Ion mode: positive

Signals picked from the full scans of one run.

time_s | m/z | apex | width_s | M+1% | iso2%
852 | 539.194 | 2.4e1 | 8 | - | -
852 | 101.975 | 7.1e0 | 4 | - | -
853 | 113.974 | 1.4e1 | 6 | - | -
853 | 487.370 | 1.2e1 | 4 | - | -
853 | 110.022 | 1.6e1 | 5 | - | -
853 | 153.962 | 7.1e0 | 3 | - | -
853 | 112.113 | 5.1e0 | 5 | - | -
854 | 100.017 | 2.8e1 | 18 | - | -
854 | 570.476 | 1.5e1 | 9 | - | -
854 | 594.613 | 8.1e0 | 7 | - | -
854 | 571.512 | 5.1e0 | 4 | - | -
854 | 466.281 | 3.3e1 | 6 | - | -
854 | 117.966 | 1.1e1 | 10 | - | -
854 | 102.131 | 9.5e0 | 5 | - | -
855 | 141.002 | 4.0e1 | 11 | - | -
855 | 505.263 | 3.0e1 | 3 | - | -
855 | 223.999 | 2.6e1 | 5 | - | -
855 | 245.884 | 2.3e1 | 7 | - | -
855 | 137.968 | 1.1e1 | 4 | - | -
856 | 241.892 | 2.6e1 | 5 | - | -
856 | 483.289 | 1.3e1 | 3 | - | -
856 | 271.104 | 1.2e1 | 7 | - | -
856 | 102.091 | 5.1e0 | 5 | - | -
856 | 101.963 | 4.1e0 | 4 | - | -
856 | 531.416 | 1.4e1 | 3 | - | -
856 | 575.427 | 9.1e0 | 3 | - | -
857 | 165.994 | 2.2e1 | 11 | - | -
857 | 632.632 | 6.1e0 | 5 | - | -
857 | 112.971 | 5.1e0 | 4 | - | -
858 | 270.107 | 2.4e1 | 7 | - | -
858 | 302.985 | 6.1e0 | 4 | - | -
858 | 142.992 | 1.4e1 | 3 | - | -
858 | 113.965 | 1.3e1 | 6 | - | -
859 | 101.512 | 1.5e1 | 5 | - | -
859 | 114.017 | 1.0e1 | 13 | - | -
859 | 258.921 | 9.1e0 | 4 | - | -
859 | 646.615 | 5.1e0 | 3 | - | -
859 | 520.512 | 4.1e0 | 3 | - | -
860 | 444.359 | 7.1e0 | 4 | - | -
860 | 245.887 | 3.0e1 | 8 | - | -
